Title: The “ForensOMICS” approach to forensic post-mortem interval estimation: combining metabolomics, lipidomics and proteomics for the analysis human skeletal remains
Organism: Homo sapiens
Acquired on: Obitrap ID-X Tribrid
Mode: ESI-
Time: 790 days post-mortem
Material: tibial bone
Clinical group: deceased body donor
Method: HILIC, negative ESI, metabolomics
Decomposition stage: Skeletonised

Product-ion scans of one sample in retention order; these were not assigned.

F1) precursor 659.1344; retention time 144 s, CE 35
91.0214 (20) 165.0398 (14) 223.0268 (26) 325.2746 (13) 375.2383 (17) 480.2956 (100) 481.2975 (84) 481.8399 (14) 612.3930 (40) 613.3930 (73)

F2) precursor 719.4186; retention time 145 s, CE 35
148.9020 (61) 174.9564 (100) 242.9440 (75) 291.2702 (60) 341.9825 (74) 354.1035 (57) 368.2333 (58) 400.1014 (64) 549.2991 (56) 634.8726 (69)

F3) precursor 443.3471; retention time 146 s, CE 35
90.8633 (43) 102.9563 (98) 112.9853 (59) 127.9460 (45) 156.9195 (52) 180.0708 (42) 184.9986 (47) 238.9301 (71) 260.8812 (100) 271.7710 (53)

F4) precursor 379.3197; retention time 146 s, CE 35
79.0783 (4) 83.9928 (4) 113.8652 (4) 146.9603 (37) 174.9551 (100) 212.0468 (4) 242.9424 (19) 282.8773 (5) 361.3104 (13) 379.3201 (27)

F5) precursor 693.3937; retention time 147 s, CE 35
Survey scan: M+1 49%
107.0081 (68) 118.8976 (62) 168.9131 (70) 217.0420 (65) 458.0639 (73) 647.3342 (81) 657.4243 (100) 680.7252 (88)

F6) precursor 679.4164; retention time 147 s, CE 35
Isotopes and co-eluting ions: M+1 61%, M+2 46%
111.0703 (15) 146.1590 (15) 199.9766 (16) 255.2941 (23) 277.1281 (31) 338.6673 (19) 477.4330 (16) 559.0634 (16) 679.4167 (100)

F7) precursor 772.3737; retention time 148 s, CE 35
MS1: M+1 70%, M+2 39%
100.9328 (82) 115.9202 (29) 158.9745 (65) 426.2381 (27) 462.2845 (52) 594.3818 (90) 602.8030 (28) 628.4871 (31) 726.4789 (100) 737.6547 (26)

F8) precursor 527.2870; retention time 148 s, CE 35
75.0992 (20) 186.9286 (91) 254.9157 (97) 294.7906 (23) 322.8416 (27) 322.9025 (56) 390.8316 (22) 391.2323 (100) 472.2459 (21) 481.2840 (49)

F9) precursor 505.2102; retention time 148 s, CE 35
164.9266 (8) 226.8441 (6) 441.1937 (100) 446.7354 (8)

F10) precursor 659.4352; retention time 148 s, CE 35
113.0601 (87) 172.0238 (5) 247.1176 (33) 375.2384 (9) 376.2396 (9) 462.2853 (9) 463.2871 (7) 480.2952 (32) 481.2979 (100) 613.3943 (75)

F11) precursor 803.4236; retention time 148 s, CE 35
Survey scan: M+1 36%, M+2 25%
100.9329 (55) 158.9746 (100) 219.2337 (33) 383.2505 (31) 466.1529 (32) 490.9530 (31) 518.3824 (32) 626.0016 (37) 705.2600 (32) 770.3355 (41)

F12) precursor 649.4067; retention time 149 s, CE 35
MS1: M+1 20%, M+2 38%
88.9664 (20) 91.9308 (20) 103.0457 (20) 180.1841 (19) 287.0881 (20) 559.1432 (22) 649.4069 (100)

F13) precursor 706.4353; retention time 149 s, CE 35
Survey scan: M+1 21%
107.5876 (23) 147.2894 (26) 147.2989 (33) 147.3082 (54) 147.3180 (56) 147.3267 (38) 173.4025 (100) 173.4119 (46) 325.6199 (27) 547.2721 (22)

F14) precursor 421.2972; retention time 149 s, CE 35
105.9235 (22) 244.0090 (100) 287.2655 (22) 358.2836 (34) 376.1060 (43) 386.4655 (32)

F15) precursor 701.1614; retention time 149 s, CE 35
91.0222 (51) 162.1374 (14) 223.0291 (53) 299.9122 (16) 492.6539 (18) 655.3648 (26) 655.4244 (100)

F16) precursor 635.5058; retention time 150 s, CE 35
93.9321 (18) 104.8912 (16) 108.9138 (16) 112.9851 (15) 129.1654 (16) 174.9417 (16) 204.1688 (18) 303.2314 (100) 496.0614 (20)

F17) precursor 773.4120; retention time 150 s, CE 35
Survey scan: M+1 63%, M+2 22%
100.9329 (69) 115.9200 (40) 158.9746 (100) 427.3594 (12) 505.2969 (13) 594.3810 (18) 595.3815 (19) 609.6556 (14) 697.5060 (13) 727.4814 (17)

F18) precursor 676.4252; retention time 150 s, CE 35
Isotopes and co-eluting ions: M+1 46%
102.0566 (92) 153.0203 (98) 215.7522 (100) 519.9398 (92)

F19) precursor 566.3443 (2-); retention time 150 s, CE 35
158.7601 (22) 173.4020 (100) 173.4115 (63) 281.2464 (28) 342.0475 (22) 456.9261 (21) 480.0358 (22) 506.3218 (47) 708.0740 (23) 709.9058 (25)

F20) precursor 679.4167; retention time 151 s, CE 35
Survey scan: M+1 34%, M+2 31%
86.0845 (24) 115.0232 (22) 153.9078 (19) 198.1972 (21) 258.0790 (25) 484.2849 (21) 603.5646 (21) 679.4189 (100)

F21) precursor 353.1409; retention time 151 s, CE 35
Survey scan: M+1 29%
99.9253 (24) 115.9199 (11) 116.9278 (54) 263.1907 (9) 268.2255 (11) 353.1409 (100)

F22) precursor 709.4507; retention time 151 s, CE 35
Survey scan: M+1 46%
136.9301 (9) 138.0339 (9) 312.3386 (9) 665.4675 (15) 709.4561 (100)

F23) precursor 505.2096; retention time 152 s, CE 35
75.1022 (13) 116.0771 (12) 130.8621 (13) 164.9263 (14) 174.9559 (15) 441.1935 (100)

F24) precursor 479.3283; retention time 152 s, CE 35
78.9587 (9) 113.0601 (11) 263.1256 (9) 324.0944 (7) 362.9908 (6) 479.3283 (100)

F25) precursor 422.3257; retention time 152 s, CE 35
153.9442 (24) 225.9989 (22) 243.8074 (21) 244.0086 (100) 376.1031 (28) 376.2758 (27)

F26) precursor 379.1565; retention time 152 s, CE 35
94.1289 (4) 99.9253 (7) 116.9278 (13) 146.9604 (44) 160.9900 (4) 174.9552 (100) 186.8184 (4) 242.9424 (14) 296.2964 (4) 379.1567 (22)

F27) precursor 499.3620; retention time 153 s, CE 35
112.9482 (70) 158.9780 (100) 375.6588 (78) 474.2300 (77) 478.5555 (74)

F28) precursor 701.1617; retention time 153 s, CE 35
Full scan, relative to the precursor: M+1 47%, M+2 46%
91.0219 (58) 223.0286 (100) 299.0286 (42) 373.0461 (38) 386.1810 (43)

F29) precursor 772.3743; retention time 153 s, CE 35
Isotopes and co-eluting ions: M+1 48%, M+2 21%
100.9330 (25) 115.9199 (19) 158.0402 (13) 158.9745 (47) 453.4085 (20) 462.2853 (50) 594.3806 (100) 619.3195 (20) 725.7943 (20) 726.4789 (48)

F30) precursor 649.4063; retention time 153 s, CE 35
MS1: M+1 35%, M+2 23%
96.8564 (18) 112.8873 (16) 238.0557 (23) 239.2509 (16) 308.2544 (17) 591.1663 (20) 649.4070 (100)

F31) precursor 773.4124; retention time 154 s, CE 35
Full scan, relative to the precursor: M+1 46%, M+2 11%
100.9329 (57) 115.9200 (42) 157.7991 (17) 158.9745 (100) 236.0195 (17) 463.2865 (19) 595.3837 (23) 727.4774 (27) 758.9995 (18) 768.4616 (21)

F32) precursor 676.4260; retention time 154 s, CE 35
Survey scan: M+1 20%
147.2851 (26) 147.2938 (29) 147.3035 (33) 147.3126 (100) 147.3216 (39) 147.3306 (27) 147.3402 (32) 173.4006 (39) 173.4102 (88) 364.7610 (22)

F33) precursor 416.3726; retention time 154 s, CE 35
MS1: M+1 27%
84.0086 (100) 94.9664 (24) 134.0219 (32) 172.0221 (26) 203.9552 (28) 344.9861 (26)

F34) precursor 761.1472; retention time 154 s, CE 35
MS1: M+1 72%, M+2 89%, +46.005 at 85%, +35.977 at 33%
103.9434 (20) 165.0399 (39) 168.9091 (30) 215.0512 (35) 225.0064 (100) 263.1832 (32) 299.0240 (55) 702.5644 (46)

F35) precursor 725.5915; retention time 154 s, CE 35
114.8599 (17) 196.9162 (14) 254.7892 (16) 279.2333 (100) 353.4175 (16) 565.3751 (16)

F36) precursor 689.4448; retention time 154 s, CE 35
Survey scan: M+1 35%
100.9960 (32) 113.0601 (100) 159.1391 (34) 205.9317 (32) 277.1277 (54) 302.2490 (34) 451.3479 (33) 485.0567 (31) 507.8531 (33) 553.3363 (96)

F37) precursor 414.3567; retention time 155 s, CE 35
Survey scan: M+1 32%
70.5185 (10) 74.3166 (10) 85.1641 (9) 96.6657 (10) 102.0643 (11) 132.5405 (9) 169.2248 (10) 173.3993 (21) 173.4080 (100) 309.3161 (10)

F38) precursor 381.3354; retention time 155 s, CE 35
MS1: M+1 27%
110.0374 (6) 166.8354 (7) 176.8999 (14) 183.2039 (6) 218.7447 (6) 244.8861 (9) 259.2155 (6) 363.3247 (10) 381.3357 (100)

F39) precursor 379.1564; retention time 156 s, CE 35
62.9222 (4) 98.0047 (3) 99.9254 (4) 100.9331 (5) 116.9279 (8) 146.9605 (40) 174.9553 (100) 179.0128 (3) 242.9425 (14) 379.1574 (30)

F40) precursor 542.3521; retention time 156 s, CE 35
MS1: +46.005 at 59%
80.8194 (10) 141.7613 (10) 145.4311 (12) 150.4298 (11) 173.4037 (100) 249.9100 (10) 258.3933 (12) 262.4037 (11) 275.4222 (14) 420.7397 (12)

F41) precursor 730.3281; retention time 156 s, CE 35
100.9336 (23) 115.9207 (37) 158.9752 (25) 254.0885 (20) 462.2881 (93) 552.3378 (97) 582.2714 (22) 594.3857 (52) 684.3777 (21) 684.4358 (100)

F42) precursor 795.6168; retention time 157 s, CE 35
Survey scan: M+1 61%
94.8572 (4) 96.0476 (4) 114.8678 (4) 123.0628 (5) 136.0392 (5) 250.1417 (7) 419.3510 (100)

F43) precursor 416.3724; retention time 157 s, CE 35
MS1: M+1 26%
84.0086 (100) 154.8839 (22) 158.9745 (25) 216.0963 (24) 370.2931 (38)

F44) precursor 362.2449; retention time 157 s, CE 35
61.9879 (100) 85.0655 (45) 97.9195 (47) 140.1717 (45) 155.8425 (47) 210.8927 (50) 232.9256 (55) 240.9041 (53) 279.7016 (46) 320.2707 (52)

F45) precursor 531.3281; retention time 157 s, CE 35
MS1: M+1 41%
89.0121 (5) 174.9549 (8) 196.8393 (5) 247.9995 (5) 290.2084 (5) 316.3702 (6) 341.1267 (6) 419.3516 (100) 482.9279 (6) 496.8193 (6)

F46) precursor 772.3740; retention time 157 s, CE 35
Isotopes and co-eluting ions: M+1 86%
100.9329 (57) 115.9201 (30) 158.9744 (99) 225.8264 (27) 383.8056 (26) 462.2848 (30) 498.0501 (27) 594.3807 (100) 603.2186 (31) 726.4753 (60)

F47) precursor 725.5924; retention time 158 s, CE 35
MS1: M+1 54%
169.0032 (23) 173.7906 (25) 188.7857 (23) 197.9134 (27) 279.2334 (100) 440.4032 (30) 440.9612 (24) 536.5259 (26) 666.6470 (25) 670.0145 (26)

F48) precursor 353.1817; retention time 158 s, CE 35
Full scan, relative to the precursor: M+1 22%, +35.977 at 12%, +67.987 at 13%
76.9639 (86) 105.9357 (100) 113.8822 (86) 147.1848 (82) 303.0877 (95)

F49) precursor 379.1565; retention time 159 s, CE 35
76.9949 (4) 94.0162 (5) 99.9253 (4) 116.9279 (10) 146.9604 (37) 174.9551 (100) 212.9816 (4) 220.9189 (4) 242.9425 (12) 379.1569 (17)

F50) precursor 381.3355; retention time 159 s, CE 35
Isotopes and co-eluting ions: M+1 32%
72.9756 (13) 90.0020 (16) 161.1916 (17) 176.8997 (32) 244.8862 (34) 381.3354 (100)

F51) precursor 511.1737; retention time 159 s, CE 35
102.9565 (20) 141.9508 (11) 156.1368 (12) 225.9981 (13) 238.9308 (22) 245.0107 (31) 315.0609 (22) 333.0718 (100) 393.9723 (11) 465.1687 (70)

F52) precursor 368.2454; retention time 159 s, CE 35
156.9976 (15) 181.0337 (11) 183.0495 (12) 199.0449 (31) 224.0760 (62) 238.0928 (10) 251.9984 (13) 268.0660 (11) 296.0966 (50) 324.0916 (100)

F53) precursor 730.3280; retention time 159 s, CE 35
100.9335 (53) 158.9691 (27) 158.9758 (71) 462.2873 (59) 491.8258 (28) 552.3385 (70) 594.3821 (32) 630.3635 (27) 684.3735 (27) 684.4364 (100)

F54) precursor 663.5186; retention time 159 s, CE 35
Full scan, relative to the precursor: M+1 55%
161.0362 (15) 354.6960 (14) 381.2629 (19) 394.0135 (16) 471.4425 (15) 516.0385 (17) 608.5228 (16) 637.2587 (17) 645.5189 (16) 663.5186 (100)

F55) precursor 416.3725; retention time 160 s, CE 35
71.9998 (29) 77.0124 (36) 80.9831 (33) 84.0085 (100) 122.9211 (31) 146.1423 (29) 370.2968 (42) 393.1671 (31)

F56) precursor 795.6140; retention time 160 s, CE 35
97.9053 (8) 170.8240 (10) 180.9777 (12) 201.2272 (11) 316.0484 (14) 419.3509 (100) 438.9399 (12) 474.7356 (14) 489.1119 (14) 775.8402 (15)

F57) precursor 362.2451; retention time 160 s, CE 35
61.9879 (100) 121.1563 (52) 155.0020 (52) 219.0619 (60) 261.1986 (55) 264.0417 (53)

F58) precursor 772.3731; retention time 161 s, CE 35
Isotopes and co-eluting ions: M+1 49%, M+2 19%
100.9329 (85) 158.9745 (98) 170.8504 (25) 219.8761 (29) 347.9044 (27) 462.2843 (40) 479.1848 (29) 503.9052 (35) 594.3811 (100) 713.7114 (31)

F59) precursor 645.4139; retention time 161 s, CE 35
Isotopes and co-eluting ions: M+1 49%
87.0082 (7) 304.9120 (5) 315.0533 (3) 345.9963 (3) 418.3222 (5) 448.3334 (4) 449.3405 (25) 464.1094 (3) 542.3738 (15) 557.3978 (100)

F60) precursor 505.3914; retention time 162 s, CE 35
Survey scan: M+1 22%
83.8862 (4) 96.9595 (9) 153.8192 (4) 164.9267 (7) 195.9625 (4) 347.3238 (4) 505.3914 (100)

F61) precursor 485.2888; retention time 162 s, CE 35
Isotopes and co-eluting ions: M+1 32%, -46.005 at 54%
78.0058 (9) 106.9439 (9) 162.0946 (9) 206.8213 (10) 231.2281 (9) 265.8406 (10) 277.2991 (9) 285.7268 (10) 370.1036 (9) 439.2838 (100)

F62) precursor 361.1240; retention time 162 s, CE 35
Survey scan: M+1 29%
61.9879 (100) 96.0784 (9) 116.9398 (9) 169.8550 (9) 302.7954 (10)

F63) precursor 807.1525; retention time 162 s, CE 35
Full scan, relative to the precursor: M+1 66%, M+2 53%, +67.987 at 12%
100.0094 (58) 169.0602 (89) 179.1359 (83) 223.0273 (86) 400.2010 (100) 537.9684 (100)

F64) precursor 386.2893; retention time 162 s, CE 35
103.8917 (69) 112.9850 (96) 149.8895 (72) 182.8315 (75) 266.3300 (76) 274.8986 (100) 292.3359 (67) 298.8538 (79)

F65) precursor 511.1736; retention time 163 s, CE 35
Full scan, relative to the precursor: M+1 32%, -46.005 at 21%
84.9723 (18) 102.9562 (16) 112.9850 (14) 238.9307 (23) 242.9924 (16) 275.0497 (17) 306.9173 (21) 315.0598 (22) 333.0717 (100) 465.1685 (46)

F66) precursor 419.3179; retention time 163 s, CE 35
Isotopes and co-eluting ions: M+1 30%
89.0238 (100) 97.9200 (18) 148.9563 (39) 155.0852 (23) 194.0478 (22) 357.2816 (48) 375.2722 (27)

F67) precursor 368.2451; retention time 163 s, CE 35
164.1829 (13) 199.0444 (34) 224.0760 (82) 231.8432 (13) 263.9535 (15) 264.0340 (16) 266.0145 (17) 268.0651 (24) 296.0969 (64) 324.0916 (100)

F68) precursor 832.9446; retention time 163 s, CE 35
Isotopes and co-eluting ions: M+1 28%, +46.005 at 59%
168.9799 (70) 174.2231 (67) 243.3052 (80) 246.9244 (85) 400.2208 (85) 404.2744 (84) 478.5371 (98) 580.7667 (93) 613.1571 (91) 827.2375 (100)

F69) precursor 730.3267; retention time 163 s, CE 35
115.9207 (48) 129.1155 (24) 158.9749 (48) 219.8575 (29) 387.2646 (25) 445.5160 (26) 462.2867 (66) 552.3404 (100) 594.3827 (59) 684.4355 (88)

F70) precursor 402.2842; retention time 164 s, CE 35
101.0237 (52) 129.9753 (100) 142.0801 (36) 231.8753 (33) 234.7664 (37) 254.2476 (64) 281.0842 (46)

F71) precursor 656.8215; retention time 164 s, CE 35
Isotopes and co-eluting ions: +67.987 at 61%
112.9850 (88) 170.0172 (39) 245.0092 (49) 248.8986 (100) 248.9590 (67) 269.0405 (40) 316.8861 (63) 317.0464 (44) 355.3715 (40) 591.0878 (42)

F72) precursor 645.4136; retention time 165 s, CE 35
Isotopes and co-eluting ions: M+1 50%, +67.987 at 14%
173.9975 (7) 174.9548 (11) 221.7649 (7) 304.9126 (17) 317.9138 (7) 448.3348 (10) 449.3396 (21) 486.1826 (8) 542.3727 (12) 557.3981 (100)

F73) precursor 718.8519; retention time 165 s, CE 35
107.0235 (44) 122.0258 (40) 174.9562 (100) 242.9439 (42) 290.1601 (40) 393.3799 (39) 477.0635 (42) 591.0804 (53) 654.6315 (41) 690.3442 (45)

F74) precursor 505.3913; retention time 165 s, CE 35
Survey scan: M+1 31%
85.0615 (2) 96.9594 (7) 174.9551 (3) 236.2407 (3) 248.1818 (2) 267.7613 (3) 360.2538 (3) 461.3394 (4) 472.6797 (2) 505.3914 (100)

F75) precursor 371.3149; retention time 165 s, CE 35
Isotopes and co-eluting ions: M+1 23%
61.0795 (12) 62.8934 (13) 112.9849 (22) 199.8735 (13) 371.3151 (100)

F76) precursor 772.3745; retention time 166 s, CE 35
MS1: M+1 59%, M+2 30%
100.9329 (57) 115.9201 (32) 158.9746 (100) 334.1948 (25) 335.7081 (26) 369.0537 (28) 385.2185 (24) 462.2837 (65) 594.3823 (91) 726.4763 (37)

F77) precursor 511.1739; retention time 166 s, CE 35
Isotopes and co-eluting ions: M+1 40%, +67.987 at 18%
102.9562 (23) 112.9849 (15) 225.9978 (10) 228.0148 (11) 238.9304 (15) 255.2313 (16) 260.8813 (12) 315.0603 (25) 333.0718 (100) 465.1685 (74)

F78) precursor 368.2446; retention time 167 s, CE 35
156.9978 (10) 181.0339 (9) 183.0497 (11) 199.0446 (28) 224.0762 (55) 226.0186 (8) 251.9981 (13) 268.0662 (18) 296.0968 (66) 324.0918 (100)

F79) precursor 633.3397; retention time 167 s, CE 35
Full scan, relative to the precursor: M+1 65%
82.0084 (90) 174.9269 (88) 252.7790 (84) 429.8092 (100)

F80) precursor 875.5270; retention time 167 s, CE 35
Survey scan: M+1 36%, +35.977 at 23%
100.9029 (5) 119.9863 (5) 127.9171 (7) 141.1651 (6) 277.1799 (8) 519.7173 (8) 615.3500 (18) 635.5281 (8) 730.8017 (7) 875.5270 (100)

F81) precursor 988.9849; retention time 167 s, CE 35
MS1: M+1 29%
220.1574 (53) 298.0060 (53) 370.7919 (53) 500.0375 (57) 516.1586 (53) 641.5112 (60) 670.3286 (66) 695.6635 (64) 951.0535 (55) 988.9843 (100)

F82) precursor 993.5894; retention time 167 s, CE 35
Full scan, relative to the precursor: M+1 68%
123.8801 (5) 169.7878 (7) 180.9821 (6) 204.9109 (6) 234.0254 (8) 277.1784 (14) 283.3279 (7) 395.2420 (100) 503.4173 (7) 522.6851 (7)

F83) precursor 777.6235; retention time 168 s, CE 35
165.0966 (11) 177.0447 (10) 178.9872 (10) 331.2626 (100) 370.2021 (12) 447.4157 (13) 451.1165 (12) 635.7404 (13) 681.6418 (15) 763.5198 (14)

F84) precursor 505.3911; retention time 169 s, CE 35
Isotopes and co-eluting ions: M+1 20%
96.9596 (7) 232.9218 (4) 316.7888 (4) 322.8525 (4) 368.8980 (3) 400.3427 (3) 452.3492 (3) 461.3400 (14) 489.3768 (3) 505.3913 (100)

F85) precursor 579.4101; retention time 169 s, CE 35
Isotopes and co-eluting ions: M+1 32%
102.9564 (6) 161.0219 (5) 185.1995 (5) 193.9767 (5) 269.1611 (22) 295.1764 (48) 373.8173 (4) 411.2025 (5) 533.4055 (100) 544.2976 (5)

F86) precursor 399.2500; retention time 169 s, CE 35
83.8327 (23) 95.2279 (20) 118.3985 (22) 173.4023 (100) 173.4114 (55) 189.6588 (27) 242.9554 (21) 262.8672 (27) 331.2630 (35)

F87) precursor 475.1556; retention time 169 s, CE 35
137.0602 (11) 152.8558 (3) 165.0550 (100) 181.0498 (8) 186.9285 (6) 209.0446 (28) 221.8659 (5) 254.9160 (5) 429.3356 (5) 475.1549 (27)

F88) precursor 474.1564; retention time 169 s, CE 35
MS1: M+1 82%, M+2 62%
88.0596 (12) 101.9201 (10) 131.0151 (10) 176.9499 (11) 357.6865 (12) 474.1566 (100)

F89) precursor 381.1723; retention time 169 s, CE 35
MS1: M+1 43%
67.9623 (6) 99.9252 (19) 100.9332 (11) 116.9279 (46) 233.9025 (7) 303.7708 (6) 381.1724 (100)

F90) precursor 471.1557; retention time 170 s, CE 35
89.9866 (20) 96.9597 (21) 106.0795 (22) 139.0063 (70) 217.8683 (20) 283.0386 (17) 304.8983 (18) 407.3462 (23) 425.3550 (17) 471.1563 (100)

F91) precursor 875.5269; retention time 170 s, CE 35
100.0194 (10) 166.1695 (15) 177.0914 (17) 237.1133 (18) 243.0905 (20) 514.3370 (20) 615.3508 (26) 715.8741 (20) 875.5273 (100)

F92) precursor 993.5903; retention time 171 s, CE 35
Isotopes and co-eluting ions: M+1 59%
295.2851 (46) 341.8232 (53) 389.9441 (48) 395.2417 (100) 417.3396 (47) 450.7972 (53) 588.2347 (49) 621.7503 (56) 679.4110 (48) 714.6713 (62)

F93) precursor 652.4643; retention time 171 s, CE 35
89.8685 (26) 92.0933 (27) 145.9327 (22) 165.2104 (27) 251.7487 (24) 256.7484 (24) 447.1866 (24) 515.7515 (25) 565.1111 (25) 607.4613 (100)

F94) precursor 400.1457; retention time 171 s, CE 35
99.9252 (28) 108.8505 (29) 146.0869 (28) 223.1804 (25) 265.2516 (27) 338.0075 (25) 400.1457 (100)

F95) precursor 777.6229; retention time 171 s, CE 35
91.0213 (64) 163.1802 (54) 331.2627 (100) 475.7805 (77)

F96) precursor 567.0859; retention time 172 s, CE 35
144.1749 (19) 213.9595 (17) 283.1761 (66) 299.0249 (100) 387.0132 (16) 521.4053 (83)

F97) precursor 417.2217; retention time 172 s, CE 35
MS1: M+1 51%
67.0638 (42) 109.8868 (38) 136.9750 (42) 153.9321 (43) 182.0674 (42) 230.1726 (44) 281.2479 (100) 349.2336 (87) 387.8770 (44)

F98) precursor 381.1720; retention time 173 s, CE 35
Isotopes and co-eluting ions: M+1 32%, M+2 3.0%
84.9380 (3) 99.9251 (10) 100.9329 (6) 115.9199 (4) 116.9278 (33) 176.8998 (2) 337.1819 (3) 351.1616 (1) 369.1725 (1) 381.1719 (100)

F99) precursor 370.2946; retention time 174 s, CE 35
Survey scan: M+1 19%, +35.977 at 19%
77.2443 (14) 82.9772 (13) 103.3691 (15) 107.1754 (13) 125.4448 (13) 131.0802 (13) 173.4004 (31) 173.4097 (100) 189.3328 (13) 226.3493 (14)

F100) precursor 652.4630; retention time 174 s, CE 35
106.9031 (52) 151.1011 (54) 192.8479 (59) 232.1606 (51) 281.2474 (69) 389.8392 (53) 441.3774 (55) 555.9738 (73) 586.9726 (48) 607.4597 (100)

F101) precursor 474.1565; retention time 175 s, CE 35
68.9820 (22) 92.9485 (22) 93.1151 (22) 143.9407 (27) 192.0262 (24) 217.0526 (24) 220.8679 (24) 225.9929 (28) 474.1574 (100)

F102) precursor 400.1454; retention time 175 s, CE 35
118.8988 (30) 245.1373 (26) 251.0829 (26) 291.2222 (31) 400.1457 (100)

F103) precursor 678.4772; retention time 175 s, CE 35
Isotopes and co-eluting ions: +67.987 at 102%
86.0784 (86) 150.0488 (87) 304.6707 (91) 307.9519 (89) 657.1377 (100)

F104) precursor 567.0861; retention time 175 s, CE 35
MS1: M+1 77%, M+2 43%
112.0045 (23) 246.3107 (25) 283.1765 (27) 299.0251 (100) 347.2867 (24) 420.8140 (19) 521.4072 (45)

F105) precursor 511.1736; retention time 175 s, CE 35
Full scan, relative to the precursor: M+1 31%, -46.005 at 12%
77.0409 (6) 102.9562 (17) 184.0425 (11) 225.9985 (9) 228.0141 (15) 260.8813 (8) 315.0613 (21) 333.0717 (100) 393.8476 (6) 465.1685 (67)

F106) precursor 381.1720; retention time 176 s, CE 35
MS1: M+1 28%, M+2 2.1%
84.9380 (3) 99.9251 (12) 100.9329 (9) 115.9199 (5) 116.9278 (38) 319.1719 (2) 337.1824 (4) 351.1620 (1) 369.1721 (2) 381.1719 (100)

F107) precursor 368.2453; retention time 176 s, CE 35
156.9978 (13) 181.0342 (10) 183.0498 (22) 199.0444 (33) 224.0761 (64) 254.0500 (9) 268.0658 (24) 296.0968 (73) 308.0234 (8) 324.0918 (100)

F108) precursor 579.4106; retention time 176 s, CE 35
78.9316 (42) 110.9847 (44) 185.8019 (44) 237.8369 (41) 269.1602 (64) 306.9178 (49) 333.1353 (40) 417.1917 (43) 505.2259 (41) 533.4062 (100)

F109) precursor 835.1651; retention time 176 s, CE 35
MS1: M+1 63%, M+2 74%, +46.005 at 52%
93.9617 (49) 217.9428 (67) 223.0268 (90) 363.0416 (93) 453.9140 (87) 554.6411 (84) 581.8907 (82) 596.9600 (100) 772.6516 (84) 822.0248 (89)

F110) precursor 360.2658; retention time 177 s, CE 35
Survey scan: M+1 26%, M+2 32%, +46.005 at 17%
62.0330 (74) 95.9467 (79) 180.1460 (92) 196.1164 (100)

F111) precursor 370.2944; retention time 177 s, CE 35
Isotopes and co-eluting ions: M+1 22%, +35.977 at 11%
227.8392 (77) 229.8397 (65) 311.3655 (77) 326.0882 (100)

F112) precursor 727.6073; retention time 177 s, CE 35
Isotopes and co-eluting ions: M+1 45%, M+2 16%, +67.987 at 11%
209.8304 (6) 269.9971 (6) 281.2493 (100) 286.1312 (6) 327.6624 (7) 395.8727 (6) 439.1732 (6) 443.0925 (7) 537.6489 (6) 599.3476 (7)

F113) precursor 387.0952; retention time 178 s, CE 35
77.9088 (42) 252.0878 (50) 260.8719 (100) 341.1947 (71) 385.3016 (48)

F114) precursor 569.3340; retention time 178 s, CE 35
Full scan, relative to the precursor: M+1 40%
125.9084 (8) 138.8661 (10) 192.1557 (9) 212.9649 (9) 391.2318 (44) 392.2347 (100) 480.2953 (11) 524.3304 (65)

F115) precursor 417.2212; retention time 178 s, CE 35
85.0277 (64) 113.1453 (75) 156.1703 (100) 262.2352 (65) 268.9253 (70) 304.2798 (69) 320.9695 (79) 321.3749 (75)

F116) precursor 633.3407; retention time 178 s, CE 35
166.0628 (100) 245.9840 (73) 268.1303 (77) 344.8107 (79) 393.3018 (94) 615.1866 (82)

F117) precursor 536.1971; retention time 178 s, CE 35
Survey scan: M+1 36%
115.9202 (19) 158.9747 (22) 225.9985 (52) 358.0952 (100) 384.0179 (18) 490.1917 (80)

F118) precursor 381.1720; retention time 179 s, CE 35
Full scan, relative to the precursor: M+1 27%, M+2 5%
84.9381 (6) 99.9250 (17) 100.9328 (7) 115.9200 (5) 116.9278 (50) 176.8999 (6) 244.8865 (6) 337.1818 (3) 369.1713 (4) 381.1719 (100)
